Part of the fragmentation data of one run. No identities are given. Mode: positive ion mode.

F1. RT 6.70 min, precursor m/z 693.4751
strong (>30%): 693.4777
medium (5-30%): 200.9553 216.9236 226.9449 615.3784
weak (<5%): 341.2721 264.9352 284.8462 158.9639 253.1047 410.8829 377.2460 548.0266 350.9222 614.9161 537.1940 174.9501 507.3067

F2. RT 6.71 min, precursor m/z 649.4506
strong (>30%): 649.4453
medium (5-30%): 310.9335 425.2113 310.8200 174.9502 184.1329 226.9503
weak (<5%): 345.2378 248.9313 325.2736 336.9240 158.9655 602.3210 646.4816 200.9544 252.8791 239.9702 356.3590

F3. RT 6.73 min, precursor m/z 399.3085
strong (>30%): 399.3099
medium (5-30%): 129.0153 302.1119 263.1338 78.9767 184.8879 283.2668 303.8651 397.3395 217.1030 111.0077 150.0510 299.1994 324.0790 341.2327 111.1149 128.9527 112.9223

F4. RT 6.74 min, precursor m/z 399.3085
strong (>30%): 399.3093
medium (5-30%): 106.0642 179.0756 286.2394 356.2160 194.9471 184.8855 324.0279 172.0077 185.0649 251.0771 397.2191

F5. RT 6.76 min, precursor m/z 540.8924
strong (>30%): 200.9522
medium (5-30%): 184.8895 158.9641 226.8829 256.2661 90.9807 284.2949 194.1241 315.1680 320.8696 252.9062 286.3061 336.9211 95.0852 311.3003 294.8507 311.8657 163.8419

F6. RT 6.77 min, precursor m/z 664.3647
strong (>30%): 664.3714
medium (5-30%): 226.9513 265.1089 252.8770 324.9867 371.0020 184.8888 661.4805 322.1891 227.9545 618.3752
weak (<5%): 164.9208 179.0491 322.8947 531.2120 373.1556 586.9684 321.8322

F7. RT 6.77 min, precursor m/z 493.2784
strong (>30%): 493.2743 437.2158
medium (5-30%): 184.8829 229.1554 226.9504 134.0907 377.2544 177.1307 323.1718 287.9855 437.2663 358.9622 438.2070 363.1399 450.0217 218.9172 251.0984 419.1893

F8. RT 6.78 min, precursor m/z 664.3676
strong (>30%): 664.3647
medium (5-30%): 184.8898
weak (<5%): 252.8759 647.3491 621.3558 200.9502 546.2958 547.3121 521.2563 226.8777 661.4138 460.9072 259.1195 306.1143 308.1542 216.9400 321.8507 610.2636

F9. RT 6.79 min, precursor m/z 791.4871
strong (>30%): 226.9515 158.9659 175.0369 244.1426 665.3662 724.9716 394.8987 396.9127 735.4221 380.1906 514.8942 477.2051 583.2828 762.7436 575.2825 647.1710 200.9484 377.2688

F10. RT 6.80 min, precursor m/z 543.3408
strong (>30%): 407.2415 543.3423
medium (5-30%): 408.2432 200.9532 311.2955 540.5394 184.8891 256.2652 487.2877 158.9628
weak (<5%): 541.3182 262.8710 474.0588 541.5436 409.2432 284.2978 90.9769 257.2724

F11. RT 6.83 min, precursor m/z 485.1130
strong (>30%): 485.1161
medium (5-30%): 283.2627 437.2721 86.0958 483.2731 482.3311 228.2298 288.1624 200.1839 212.9810 348.2903 466.3033 122.1060 435.2521 147.9982 417.2527 441.2936 256.2662

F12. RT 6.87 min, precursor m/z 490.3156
strong (>30%): 488.3013 490.3157 487.3653
medium (5-30%): 488.3733 434.2570 90.9764
weak (<5%): 432.2322 277.1973 146.1038 433.2380 376.1710 140.9593 196.0913 216.9165 241.0881 242.8581 427.2504

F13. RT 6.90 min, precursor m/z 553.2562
strong (>30%): 553.2567 550.6269
medium (5-30%): 551.6338 83.0590 488.3078 407.2259
weak (<5%): 400.9827 216.0133 247.1323 321.1857 298.3437 353.0861 420.1918 228.2313 437.2617 285.1071 184.8785 321.1533

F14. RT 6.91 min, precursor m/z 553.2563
strong (>30%): 553.2546
medium (5-30%): 550.6292 551.6324
weak (<5%): 282.2809 200.9513 298.3457 437.2679 158.9674 488.3067 550.3698 551.3240 285.1140 214.0093 234.0813 297.2910 91.9818 419.1388 83.0585

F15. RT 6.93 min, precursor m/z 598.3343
strong (>30%): 407.2420
medium (5-30%): 200.9526 408.2431 596.5953 90.9759 158.9636 190.9251 347.7831 340.1386
weak (<5%): 312.3264 346.1539 278.8402 270.9601 311.2394 164.9909 430.8415 293.2032 457.3250

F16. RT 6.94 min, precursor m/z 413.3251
strong (>30%): 413.3248
medium (5-30%): 372.1793 119.0902
weak (<5%): 228.1458 107.9687 255.0958 217.1035 274.1132 279.0859 281.7556 127.1129 371.1711 233.1530 343.2332 301.1394 303.1024 174.9787 345.2455

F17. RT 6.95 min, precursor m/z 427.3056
strong (>30%): 427.3060 90.9766 158.9652
medium (5-30%): 226.9458 425.2878 301.1439 315.1197 184.8916 357.1425 176.9753 171.0064 133.1072 252.8755 311.2895 166.0642 295.1098 424.3074 329.1783

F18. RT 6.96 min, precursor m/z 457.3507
strong (>30%): 457.3484
medium (5-30%): 184.8925 252.8781
weak (<5%): 182.8892 417.2058 234.2083 83.0579 205.0406 377.1880 202.8955 298.8045 227.1966 409.4616 139.0729 285.1368 297.1326 254.8838 232.9230

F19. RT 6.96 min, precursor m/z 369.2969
strong (>30%): 369.2958
medium (5-30%): 184.8907 123.1193 202.8951 366.3857 252.8764 291.2759 254.1954
weak (<5%): 173.0827 247.1698 367.3867

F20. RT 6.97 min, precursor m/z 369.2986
strong (>30%): 369.2972
medium (5-30%): 184.8888
weak (<5%): 231.9907 97.0651 128.9521 130.8238 212.2346 295.1831

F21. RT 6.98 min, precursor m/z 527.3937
strong (>30%): 527.3908
medium (5-30%): 184.8882 90.9768 252.8745 468.1856 128.9494 256.2646 83.0610 508.3477
weak (<5%): 199.0236 439.1825 283.2632 524.2299 190.0364 159.9686 525.2934 240.2681 377.1873

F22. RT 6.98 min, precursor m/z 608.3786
strong (>30%): 200.9531 608.3812
medium (5-30%): 336.9243 407.2351 226.9491 552.3187
weak (<5%): 90.9745 268.9368 605.4081 201.9558 404.9149 436.2660 158.9606 264.9286 97.0996 382.9973 238.9655 227.9639

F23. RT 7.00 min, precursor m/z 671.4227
strong (>30%): 671.4203
medium (5-30%): 279.1569 200.9508 669.4069 615.3644 407.2458 280.1621 158.9670 90.9753 104.0624 360.2102 283.2566 420.8272 226.9516 152.0805 600.9695 207.1168 317.1779

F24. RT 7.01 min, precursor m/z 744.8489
strong (>30%): 200.9529 336.9278
medium (5-30%): 226.9497 404.9145 158.9660 677.5005 253.8746 439.8067 553.2631 515.7314 265.9343 90.9752 363.1090 83.0559 472.9001 156.9866 313.0726
weak (<5%): 742.1059

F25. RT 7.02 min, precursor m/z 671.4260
strong (>30%): 671.4261 407.2389 360.2173
medium (5-30%): 200.9532 361.2178 615.3669 616.3636 408.2459 226.9537 669.4069 158.9625 279.1542 604.3893
weak (<5%): 264.9268 128.9524 184.8857 217.1443 535.3214

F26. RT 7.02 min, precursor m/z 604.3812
strong (>30%): 604.3823
medium (5-30%): 200.9524 602.3660 548.3207 549.3231
weak (<5%): 158.9619 226.9565 90.9746 492.2778 534.0961 336.9269 326.1222 550.3460 448.7519 237.0880 362.8486 546.2978 145.0666

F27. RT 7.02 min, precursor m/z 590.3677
strong (>30%): 590.3640 279.1595 252.8782
medium (5-30%): 320.8662 435.2407 408.2393 280.1568 407.2355 521.3008 266.1526 588.3928 151.0716 90.9774 477.2065 522.3132 523.3268 286.9953 138.0629

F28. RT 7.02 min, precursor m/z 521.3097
strong (>30%): 521.3069
medium (5-30%): 465.2419 467.2617 184.8876 90.9728 252.8770 317.1831
weak (<5%): 182.9637 234.0852 249.9162 518.3057 502.3406 495.2773 140.0729 453.2574 462.3725 420.4165 235.9437

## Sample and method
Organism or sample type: Cutibacterium acnes
MS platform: maXis
Extract: methanol
Strain: Propionibacterium acnes HL037PA1
Material: bacterial culture
Time: 72 h anaerobic incubation
Medium: reinforced clostridial medium with bile salts
Method: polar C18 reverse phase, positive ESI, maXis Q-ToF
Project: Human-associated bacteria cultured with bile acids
